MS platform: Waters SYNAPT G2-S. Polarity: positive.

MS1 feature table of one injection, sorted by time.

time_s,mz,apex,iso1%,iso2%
582,256.264,2.7e3,-,-
582,200.863,1.8e3,-,-
582,187.127,1.3e3,-,-
582,261.110,1.1e3,-,-
582,268.850,8.1e2,-,-
582,185.115,7.0e2,-,-
582,353.208,5.4e2,-,-
582,284.823,5.4e2,-,-
582,316.761,5.4e2,-,-
582,188.120,4.0e2,-,-
582,104.071,3.5e2,-,-
582,361.236,3.2e2,-,-
582,609.262,3.1e2,-,-
582,157.084,2.8e2,-,-
586,270.280,2.4e3,-,-
586,282.279,1.9e3,-,-
586,405.173,9.7e2,-,-
586,383.277,8.4e2,-,-
586,232.811,8.0e2,-,-
586,136.022,6.1e2,-,-
586,300.789,5.9e2,-,-
586,160.098,5.1e2,-,-
586,587.247,5.1e2,-,-
586,137.071,4.9e2,-,-
586,149.023,3.6e2,-,-
586,190.097,3.5e2,-,-
586,427.211,3.1e2,-,-
586,163.087,2.4e2,-,-
586,362.152,2.4e2,-,-
590,282.222,3.3e3,-,-
590,301.076,1.4e3,-,-
590,199.181,1.3e3,-,-
590,236.167,9.4e2,-,-
590,301.162,5.7e2,-,-
590,136.112,5.0e2,-,-
590,247.167,4.7e2,-,-
590,180.114,4.0e2,-,-
590,352.898,3.8e2,-,-
590,309.207,3.1e2,-,-
590,540.798,2.8e2,-,-
590,404.824,2.7e2,-,-
590,138.092,2.3e2,-,-
594,201.074,1.1e3,-,-
594,257.136,1.0e3,-,-
594,427.302,9.4e2,-,-
594,230.248,8.4e2,-,-
594,162.103,7.7e2,-,-
594,352.806,7.2e2,-,-
594,224.030,6.5e2,-,-
594,227.127,4.7e2,-,-
594,441.320,4.5e2,-,-
594,258.280,4.4e2,-,-
594,320.865,4.3e2,-,-
594,533.218,4.2e2,-,-
594,234.894,4.1e2,-,-
594,222.850,3.9e2,-,-
594,384.844,3.7e2,-,-
594,114.092,3.5e2,-,-
594,400.219,3.5e2,-,-
594,350.251,3.3e2,-,-
594,373.229,3.1e2,-,-
594,582.864,3.1e2,-,-
594,232.170,3.0e2,-,-
594,431.244,2.9e2,-,-
594,504.752,2.2e2,-,-
599,369.297,3.2e3,31,-
599,457.348,2.6e3,-,-
599,317.121,2.4e3,-,-
599,413.324,2.4e3,-,-
599,368.776,7.2e2,-,-
599,398.242,5.3e2,-,-
599,164.117,5.2e2,-,-
599,255.121,4.3e2,-,-
599,153.066,4.2e2,-,-
599,304.302,4.0e2,-,-
599,376.260,3.5e2,-,-
599,489.193,3.4e2,-,-
599,287.147,2.6e2,-,-
599,134.097,2.5e2,-,-
602,243.121,8.0e2,-,-
602,289.125,6.2e2,-,-
602,302.078,4.2e2,-,-
602,216.129,3.9e2,-,-
602,274.171,3.6e2,-,-
602,259.117,3.3e2,-,-
602,194.130,3.1e2,-,-
602,493.223,2.9e2,-,-
602,361.246,2.9e2,-,-
602,207.124,2.5e2,-,-
602,653.291,2.4e2,-,-
602,572.832,2.2e2,-,-
605,279.093,1.8e3,27,-
605,166.085,1.8e3,-,-
605,361.147,1.6e3,-,-
605,182.058,8.2e2,-,-
605,271.188,7.7e2,-,-
605,382.316,6.9e2,-,-
605,350.269,5.5e2,-,-
605,421.233,5.3e2,-,-
605,381.110,4.9e2,-,-
